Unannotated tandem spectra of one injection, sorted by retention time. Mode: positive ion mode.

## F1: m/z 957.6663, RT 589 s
Big peaks: 87.0430,117.0932,175.1338,447.2902,505.3290,563.3701,621.4167,679.4627,795.5482,936.6273,937.1410,937.6472,955.7031,957.6716

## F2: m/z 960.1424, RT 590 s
Big peaks: 960.1444
Mid-size peaks: 87.0446,936.6359,937.1548,957.1658,957.6685,958.1913
Small peaks: 302.2127,389.2594,447.3018,679.4723,795.5444,937.6275,938.1510

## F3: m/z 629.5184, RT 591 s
Big peaks: 309.2575,337.2529,355.2626,356.2718,373.2728
Mid-size peaks: 105.0693,135.1164,145.1004,201.1717,319.1909,345.2090,374.2768,612.5070,627.4888

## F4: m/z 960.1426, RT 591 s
Big peaks: 960.1419
Mid-size peaks: 87.0438,936.6464,937.1389,957.1542,957.6663,958.1871
Small peaks: 117.0898,233.1707,273.1878,447.2872,621.4136,937.6486,938.1840

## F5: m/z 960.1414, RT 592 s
Big peaks: 960.1429
Mid-size peaks: 936.6373,937.1507,957.1669,957.6604,958.1605
Small peaks: 87.0434,117.0940,341.1934,505.3509,679.4625,737.4952,907.6169,937.6392

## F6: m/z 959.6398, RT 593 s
Big peaks: 959.6397
Mid-size peaks: 87.0441,936.6354,957.1600,957.6673
Small peaks: 115.0797,505.3268,680.4614,795.5407,937.1436,937.6530,938.1497,955.6787,956.9864

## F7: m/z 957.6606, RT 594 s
Big peaks: 87.0444,936.6264,937.1412,955.1974,957.6599
Mid-size peaks: 117.0923,145.0848,203.1321,233.1751,255.1586,907.6175,937.6343,954.6843,955.6883

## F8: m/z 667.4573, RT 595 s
Big peaks: 667.4570
Mid-size peaks: 81.0319,87.0449,227.1362,247.8307,267.1773,383.2238,387.2502,511.4064,664.5325,665.4620,665.5350
Small peaks: 186.1219,233.1735

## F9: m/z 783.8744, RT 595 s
Big peaks: 783.8771
Mid-size peaks: 175.1333,255.2355,409.7689,447.2890,737.5116,780.5203,780.5854,781.5330,781.5686,781.6187,781.8958,782.2278
Small peaks: 389.2502

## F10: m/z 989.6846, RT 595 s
Big peaks: 989.6862
Mid-size peaks: 986.1936,986.7306,987.2125,987.7195
Small peaks: 117.0906,337.1058,389.2458,679.4709,737.5015,795.5446,901.5811,985.7242,986.6764

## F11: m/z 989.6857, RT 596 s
Big peaks: 989.6867
Mid-size peaks: 117.0899,986.1881,986.6903,987.2067,987.7117
Small peaks: 81.0300,87.0428,175.1335,337.1073,679.4615,853.5774,911.6234,985.6913

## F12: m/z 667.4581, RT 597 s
Big peaks: 667.4576
Mid-size peaks: 117.0903,387.2509,665.5340,665.8019
Small peaks: 87.0436,186.1243,247.8255,248.1651,273.1859,305.8722,325.2191,388.2516,511.4179

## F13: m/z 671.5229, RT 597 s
Big peaks: 387.2527,667.7900,668.1223,668.4609,671.5225
Mid-size peaks: 385.2350,388.2516,389.2260,667.4528,668.7900,669.1274,669.4315,669.5103,669.9323

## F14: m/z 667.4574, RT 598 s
Big peaks: 667.4577
Mid-size peaks: 81.0310,87.0443,175.1328,186.1241,387.2499,665.5291,665.8065
Small peaks: 117.0902,247.8340,267.1751,273.1861,385.2397,499.3708

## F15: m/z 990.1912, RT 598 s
Big peaks: 988.6625,990.1910
Mid-size peaks: 986.1948,986.6907,987.2071,987.7069,988.2141
Small peaks: 117.0892,233.1754,447.2993,680.4659,965.6505,966.1930,988.5724

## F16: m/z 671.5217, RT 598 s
Big peaks: 387.2501,667.7918,668.1237,668.4600,671.5222
Mid-size peaks: 387.1790,388.2533,667.4614,668.7916,669.4361,669.4994,669.9306
Small peaks: 87.0452,333.1609

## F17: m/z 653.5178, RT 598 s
Big peaks: 337.1043,653.5240
Mid-size peaks: 338.1083,369.2402,651.5141
Small peaks: 195.1370,258.9590,287.1908,339.1094,370.2368,632.5392,651.4570,651.5608,651.9653

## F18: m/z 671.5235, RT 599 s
Big peaks: 387.2509,667.7904,668.1266,668.4634,671.5244
Mid-size peaks: 385.2404,388.2545,667.4722,668.7933,669.4484,669.5076,669.9391
Small peaks: 389.2230,667.4255

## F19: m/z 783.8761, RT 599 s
Big peaks: 783.8773
Mid-size peaks: 81.0303,87.0430,117.0919,255.2339,262.2540,385.2184,501.2725,780.5789,780.6547,781.6055,781.8923,782.2252
Small peaks: 256.2293

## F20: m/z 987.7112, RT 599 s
Big peaks: 87.0444,965.6675,986.1925,987.7019
Mid-size peaks: 203.1280,621.4168,679.4622,737.5018,795.5508,936.6506,966.1500,983.7100,984.2014,984.7047

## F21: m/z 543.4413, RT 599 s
Big peaks: 259.1671,541.4218,543.4443
Mid-size peaks: 137.0787,159.1172,235.1528,260.1730,264.2719,282.2844,287.1928,501.9535,526.4175,541.3522,541.4930

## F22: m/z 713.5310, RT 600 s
Big peaks: 401.2293,402.2338,713.5348
Mid-size peaks: 403.2386,710.4880,710.5642,711.5286
Small peaks: 101.0712,361.2407,399.2134,429.3056,431.2766,709.7289,711.1437

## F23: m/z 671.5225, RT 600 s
Big peaks: 387.2512,667.7910,668.1265,668.4597,671.5231
Mid-size peaks: 388.2553,389.2283,667.4602,668.7953,669.1328,669.4178,669.9381
Small peaks: 385.2354,668.3979

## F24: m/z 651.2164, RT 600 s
Big peaks: 337.1050,338.1078
Mid-size peaks: 101.0707,369.2423,370.2431,647.4302,647.4890,648.1074,648.4387,648.4977,648.5302,648.7863,649.4371,649.4899

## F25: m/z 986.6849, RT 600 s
Big peaks: 87.0444,117.0908,737.5106,965.6649,966.1559,966.6671,984.7370,986.6863
Mid-size peaks: 203.1338,505.3223,795.5430,967.1808,983.6942,984.1926

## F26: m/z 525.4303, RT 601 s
Big peaks: 525.4267
Mid-size peaks: 227.1411,522.5978
Small peaks: 142.9378,169.1267,228.1399,337.1021,395.8674,428.4079,479.3151,498.9785,501.3212,523.4535,523.5981

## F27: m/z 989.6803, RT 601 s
Big peaks: 989.6838
Mid-size peaks: 87.0429,986.1851,986.6840,987.1974,987.7108
Small peaks: 117.0891,186.1260,679.4615,795.5406,911.6335,965.6570,966.1588,966.6641

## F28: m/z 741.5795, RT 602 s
Big peaks: 741.5840
Mid-size peaks: 453.2877,738.5783,739.5551
Small peaks: 101.0691,117.0906,403.2445,425.2180,455.2740,457.3115,459.2672,737.5635,738.6237,739.4689

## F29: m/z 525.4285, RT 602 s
Big peaks: 525.4324
Mid-size peaks: 142.9406,190.9052,227.1446,270.3163,302.1612,522.5931,523.5174,523.5884
Small peaks: 101.0724,189.1691,193.0918,475.4237,523.4760

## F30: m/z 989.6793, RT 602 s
Big peaks: 989.6807
Mid-size peaks: 87.0442,966.1546,986.1867,986.6901,987.2040,987.7081
Small peaks: 117.0906,621.4199,737.4957,738.4989,965.6656,966.6579,967.1749

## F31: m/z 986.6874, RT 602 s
Big peaks: 87.0435,965.6556,966.1558,986.6929
Mid-size peaks: 99.0800,117.0888,203.1295,389.2571,679.4636,737.5032,966.6727,983.6989,984.2132,984.7330

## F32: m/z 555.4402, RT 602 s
Big peaks: 142.9391,243.1356,513.3024,553.8470,555.4439
Mid-size peaks: 117.0890,261.1696,299.3583,514.3029,530.3438,536.3535,552.4589,552.6320,553.3386

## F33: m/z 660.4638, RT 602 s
Big peaks: 87.0427,117.0908,317.1759,657.5026,658.5163
Mid-size peaks: 186.1242,229.1435,233.1695,244.1658,248.1649,409.2682,525.3541,603.4079,660.4668

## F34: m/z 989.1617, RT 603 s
Big peaks: 989.1641
Mid-size peaks: 87.0438,965.6561,966.1621,986.1808,986.6913,987.1951
Small peaks: 145.0870,621.4222,679.4645,795.5469,966.6603,985.2250,987.5455

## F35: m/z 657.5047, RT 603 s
Big peaks: 317.1744,318.1766,654.5323,655.5133,657.5029
Mid-size peaks: 117.0925,186.1245,267.1715,305.8727,359.2192,373.2317,389.2506,438.2938,467.3065

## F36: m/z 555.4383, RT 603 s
Big peaks: 243.1383,553.3527,555.4349
Mid-size peaks: 87.0454,142.9428,215.1047,244.1395,513.2966,514.3107,515.2895,531.3035,552.4654,553.4562,553.8438

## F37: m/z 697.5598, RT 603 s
Big peaks: 695.5226,697.5598
Mid-size peaks: 87.0446,203.1254,383.2238,694.5443,695.9673
Small peaks: 101.0726,403.2536,417.2211,427.2896,693.5903,694.4349,695.2382

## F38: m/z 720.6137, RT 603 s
Big peaks: 717.5169,720.6168
Mid-size peaks: 87.0428,101.0679,171.9139,215.1781,264.8491,390.2516,667.4431,667.7898,668.1269,668.4764,718.4595,718.6096

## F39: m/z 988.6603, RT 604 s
Big peaks: 986.6852,988.6595
Mid-size peaks: 87.0437,966.1608,986.1816
Small peaks: 81.0299,117.0894,563.3763,795.5463,965.6639,966.6576,967.1676,984.7016,984.7430

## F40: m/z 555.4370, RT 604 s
Big peaks: 555.4334
Mid-size peaks: 142.9383,215.1048,513.2975,514.3026,552.4600,553.3467,553.8473
Small peaks: 137.1373,197.1373,244.1371,299.1341,301.2112,552.3651

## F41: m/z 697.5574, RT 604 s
Big peaks: 697.5573
Mid-size peaks: 387.2437,695.4741,695.5189,695.9609
Small peaks: 109.1023,389.2260,413.3081,417.2654,635.4991,693.5098,694.5743,694.9752,695.7252

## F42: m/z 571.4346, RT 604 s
Big peaks: 259.1300,571.4331
Mid-size peaks: 87.0454,164.9235,221.1516,289.1737,337.1034,338.1038,396.2982,475.1140,504.4225,568.3822,569.3198,569.4476

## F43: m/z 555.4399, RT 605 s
Big peaks: 555.4376
Mid-size peaks: 142.9381,243.1373,513.3022,514.3021,552.4684,553.3492,553.4719,553.8556
Small peaks: 87.0431,215.1047,337.1055,485.2559,513.2633

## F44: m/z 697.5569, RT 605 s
Big peaks: 697.5596
Mid-size peaks: 695.5259
Small peaks: 117.0953,301.1719,383.2216,385.2402,387.2106,411.2828,413.2646,694.5540,695.4197,695.6100,695.7144,695.9643

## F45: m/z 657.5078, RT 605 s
Big peaks: 317.1732,654.5298,655.4902,655.5278,657.5064
Mid-size peaks: 117.0918,215.1479,247.8285,318.1754,345.2026,371.2480,373.2356,438.2906,653.5300

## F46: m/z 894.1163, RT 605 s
Big peaks: 891.6519,894.1199
Mid-size peaks: 87.0444,99.0800,157.1207,264.1799,611.3887,723.5226,724.5512,841.5795,891.1395,891.7184,892.1505,892.6099

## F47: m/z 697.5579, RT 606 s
Big peaks: 697.5570
Mid-size peaks: 695.5247,695.9783
Small peaks: 207.1367,322.7026,411.0639,414.2589,414.3140,680.5605,694.4894,694.5492,694.9784,695.2337,695.7340

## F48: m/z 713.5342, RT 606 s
Big peaks: 401.2298,402.2336,713.5336
Mid-size peaks: 711.5244
Small peaks: 399.2182,403.2439,429.2952,431.2915,709.7386,710.4797,710.8215,711.1344,711.3953,711.4324

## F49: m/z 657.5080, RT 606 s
Big peaks: 317.1718,654.5374,655.5181,657.5010
Mid-size peaks: 87.0438,315.1606,318.1780,343.1939,345.2050,371.2378,373.2330,438.2856,496.3307,653.5419

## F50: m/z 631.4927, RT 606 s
Big peaks: 319.1888,629.4720,629.5187,631.4916
Mid-size peaks: 151.1161,157.1030,215.0823,299.1645,302.1770,317.1742,320.1931,345.2393,628.0958,629.3854

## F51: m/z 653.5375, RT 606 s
Big peaks: 317.1716,337.1071,653.5309
Mid-size peaks: 87.0463,108.0867,318.1825,338.1042,339.1100,343.2268,373.2338,651.5226,651.5759
Small peaks: 117.0937,369.2319

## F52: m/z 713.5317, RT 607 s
Big peaks: 401.2287,713.5323
Mid-size peaks: 101.0691,402.2309,711.4288,711.5149,711.5435
Small peaks: 117.0907,203.1298,427.2664,430.2625,710.5598,710.6072,710.8113

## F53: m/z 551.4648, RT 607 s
Big peaks: 551.4651
Mid-size peaks: 142.9383,191.0976,193.1231,513.2935,518.3568,528.0042,549.3201,549.4905
Small peaks: 177.1190,271.2440,283.2862,549.2698,549.7988

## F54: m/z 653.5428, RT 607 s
Big peaks: 317.1717,337.1045,338.1085
Mid-size peaks: 117.0913,295.1961,343.2393,367.2202,371.2527,381.3151,651.5101,651.9604
Small peaks: 231.1789,255.2307,317.1286

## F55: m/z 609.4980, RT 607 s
Big peaks: 609.5021
Mid-size peaks: 174.0995,177.1319,203.1261,239.1070,283.2554,299.1593,311.1960,326.2011,329.2107,588.4224,606.4083,607.3809,607.4629

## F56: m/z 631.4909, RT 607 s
Big peaks: 319.1885,629.4783,631.4908
Mid-size peaks: 209.0812,231.1758,301.1782,317.1226,317.1698,320.1905,347.2166,628.4981,628.7324,629.0878,629.9603

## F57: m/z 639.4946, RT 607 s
Big peaks: 639.4976
Mid-size peaks: 87.0418,279.1971,283.2637,284.2676,299.1598,309.2813,329.2018,343.2231,353.2496,636.5147,636.5834,637.5102,637.5953

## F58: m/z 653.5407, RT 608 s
Big peaks: 337.1043,653.5327
Mid-size peaks: 317.1721,338.1107,651.4489,651.4915,651.5309
Small peaks: 123.0823,145.1003,175.1370,229.8915,318.1775,339.1182,371.2525

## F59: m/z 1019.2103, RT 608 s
Big peaks: 1016.7164,1017.7004,1019.2030
Mid-size peaks: 256.1611,313.2060,657.3226,844.0494,851.5392,994.6963,1015.1975,1015.6407,1015.7059,1016.2332,1017.1448

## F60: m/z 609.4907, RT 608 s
Big peaks: 111.0820,139.1126,156.0657,283.2651,284.2629,299.1622,325.2096,327.2232,328.2414,351.2490,606.3748,607.3900,607.4560,607.4880

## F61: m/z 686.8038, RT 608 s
Big peaks: 686.8029
Mid-size peaks: 81.0316,87.0441,99.0818,117.0919,267.1726,375.2469,403.2498,679.4787,683.5299,683.9684,684.4745,684.8057,685.1583

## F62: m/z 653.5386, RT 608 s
Big peaks: 337.1043,653.5324
Mid-size peaks: 315.1566,317.1751,318.1758,338.1108,371.2531,650.5950,651.4880,651.5656
Small peaks: 233.1770,295.1831,339.1164,651.4443

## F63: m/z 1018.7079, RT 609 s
Big peaks: 1018.7066
Mid-size peaks: 87.0418,1015.2200,1015.7076,1016.2363,1016.7301
Small peaks: 117.0982,197.1141,200.1036,215.1470,231.1633,240.8366,642.4391,994.6862

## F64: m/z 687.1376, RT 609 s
Big peaks: 685.4411,685.5012,687.1378
Mid-size peaks: 87.0430,117.0926,215.1483,244.1716,273.1893,403.2482,679.4763,683.5193,684.4691,684.8009,685.1536

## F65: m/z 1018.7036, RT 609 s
Big peaks: 1018.7070
Mid-size peaks: 117.0931,995.1725,1015.2195,1015.7166,1016.2323,1016.7344
Small peaks: 233.1744,592.9219,621.4310,969.6570,995.6937,996.1674,1015.9729

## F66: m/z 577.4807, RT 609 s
Big peaks: 575.4160,577.4802
Mid-size peaks: 101.0812,547.9594,574.3519,574.3889,574.5104
Small peaks: 113.0587,213.1071,213.1631,282.2738,347.2991,510.9938,574.4564

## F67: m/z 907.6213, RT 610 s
Big peaks: 905.6518,907.6174
Mid-size peaks: 157.1249,371.2362,579.4730,629.4095,855.5871,885.1072,885.6324,903.1304,903.6458,904.6270,905.1453,905.5760

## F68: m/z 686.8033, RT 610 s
Big peaks: 686.7999
Mid-size peaks: 81.0306,87.0451,117.0900,186.1252,197.1145,258.1617,267.1776,286.8571,403.2425,404.2478,683.5201,683.9473,684.5042

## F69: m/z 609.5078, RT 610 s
Big peaks: 609.5065
Mid-size peaks: 607.3943,607.4493,607.5287
Small peaks: 165.1589,269.1493,283.2649,301.1731,319.8814,323.2026,329.2141,511.4163,575.5012,607.9333

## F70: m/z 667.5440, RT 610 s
Big peaks: 667.5475
Mid-size peaks: 87.0480,117.0892,311.2914,353.2680,359.2183,385.2327,387.2528,505.3399,664.4810,664.5276,664.5968,664.6347,665.5261

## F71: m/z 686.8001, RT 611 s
Big peaks: 686.8030
Mid-size peaks: 81.0320,87.0441,117.0900,175.1304,186.1242,267.1783,683.5436,684.4684,684.5358
Small peaks: 101.0743,286.8570,403.2557,679.4535

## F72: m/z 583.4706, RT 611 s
Big peaks: 243.1364,583.4680
Mid-size peaks: 81.0717,164.9234,183.1124,257.1502,282.2840,300.2819,513.3923,532.4368,567.5605,581.2839,581.3404,581.4446

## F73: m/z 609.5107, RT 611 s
Big peaks: 609.5054
Mid-size peaks: 606.4882,607.4229,607.4932,607.5308
Small peaks: 164.9138,173.1297,245.2348,283.2635,304.2003,327.1889,327.2219,511.4128,512.4164

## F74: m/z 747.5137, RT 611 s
Big peaks: 701.5053,702.5082
Mid-size peaks: 419.2504,421.2681,621.4080,679.5212,703.5189,743.5945,744.5714,744.8435,745.1763,745.3839,745.5584
Small peaks: 437.5362

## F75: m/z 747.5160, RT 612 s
Big peaks: 701.5067,702.5093
Mid-size peaks: 327.2552,419.2547,420.2492,469.2929,703.5029,744.1666,744.5728,744.8240,745.1669,745.3858,745.4736,745.5667

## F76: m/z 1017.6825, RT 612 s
Big peaks: 1017.6844
Mid-size peaks: 87.0439,994.6906,995.1769,1015.2073,1015.6981
Small peaks: 175.1296,203.1287,505.3557,738.5096,969.6578,995.6735,996.1875,1014.7272

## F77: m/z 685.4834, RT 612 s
Big peaks: 87.0435,117.0901,215.1433,305.8741,331.2324,375.2501,387.2283,403.2463,438.2894,447.2985,467.3162,682.5469,683.4489,683.5355

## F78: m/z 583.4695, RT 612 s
Big peaks: 243.1340,583.4698
Mid-size peaks: 142.9400,147.1131,242.2829,256.2155,285.2287,299.1991,328.2316,365.1170,580.3538,581.2798,581.4555,581.5170

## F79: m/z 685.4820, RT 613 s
Big peaks: 87.0433,99.0794,117.0912,200.1222,267.1743,306.2027,375.2459,401.2335,403.2471,409.2688,682.4982,682.5460,683.5291,685.4788

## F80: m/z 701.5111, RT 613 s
Big peaks: 419.2502,699.5510,701.5081
Mid-size peaks: 365.1431,385.2364,403.2486,420.2580,697.5549,698.4025,698.4631,698.5533,698.6135,698.9537,699.4637

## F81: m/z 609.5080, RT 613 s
Big peaks: 609.5078
Mid-size peaks: 607.4434,607.5237
Small peaks: 94.0385,124.1132,164.0778,301.1819,329.2508,333.2198,429.2916,606.3949,606.4646,607.7053,607.9364

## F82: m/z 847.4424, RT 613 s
Big peaks: 679.5267,680.5274,844.0560
Mid-size peaks: 101.0710,681.5276,808.0073,843.5664,843.6367,844.5956,845.0717,845.5771,845.6490,847.4484
Small peaks: 87.0477

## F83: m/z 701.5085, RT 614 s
Big peaks: 419.2561,701.5095
Mid-size peaks: 403.2448,697.5443,698.4493,698.5446,698.9520,699.4691,699.5130,699.5662,699.9731
Small peaks: 385.2346,389.2362,391.2397

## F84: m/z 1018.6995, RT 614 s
Big peaks: 1018.6951
Mid-size peaks: 87.0438,1015.1977,1015.7130,1016.2084,1016.7250
Small peaks: 157.1240,679.5276,737.5066,853.5904,994.6793,995.1747,995.6844,996.1758

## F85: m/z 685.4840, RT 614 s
Big peaks: 87.0453,117.0938,175.1357,186.1274,215.1460,233.1742,363.9267,403.2476,404.2452,438.7932,679.4637,682.5640,683.1519,683.5114

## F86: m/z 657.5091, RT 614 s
Big peaks: 317.1727,318.1776,654.5345,657.5054
Mid-size peaks: 117.0945,345.2027,358.2916,371.2481,371.2733,375.2458,653.5231,654.4635,655.4894,655.5330

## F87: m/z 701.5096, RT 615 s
Big peaks: 419.2540,698.4550,701.5118
Mid-size peaks: 87.0458,385.2324,403.2544,420.2613,698.5178,698.5737,698.9581,699.4586,699.5036,699.9764
Small peaks: 697.5745

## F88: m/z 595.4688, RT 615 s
Big peaks: 283.1675,595.4706
Small peaks: 123.0569,142.9401,144.0840,225.1650,310.3115,311.2016,335.2652,389.0243,549.3052,592.3716,593.7433,593.8362

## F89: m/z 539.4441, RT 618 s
Big peaks: 539.4445
Mid-size peaks: 227.1413,228.1397,282.2788,537.5260
Small peaks: 246.1546,255.2293,281.3014,302.2999,335.2881,530.4468,536.3656,536.5283,537.2399

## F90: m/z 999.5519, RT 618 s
Big peaks: 337.1052
Mid-size peaks: 338.1106,685.4399,686.4413
Small peaks: 333.2151,337.0446,339.1128,701.5093,833.4592,995.7127,995.7600,996.0010,997.6965,999.5541

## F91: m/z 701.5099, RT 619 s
Big peaks: 419.2553,701.5087
Mid-size peaks: 327.2242,385.2356,387.2450,389.2297,420.2608,698.4525,698.5505,698.9575,699.4647,699.5651,699.9601
Small peaks: 117.0901

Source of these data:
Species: Homo sapiens
Mass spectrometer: maXis
Study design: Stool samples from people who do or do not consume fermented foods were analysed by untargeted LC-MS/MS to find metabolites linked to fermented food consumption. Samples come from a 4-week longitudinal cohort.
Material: feces
Dataset: Danone fermentation study
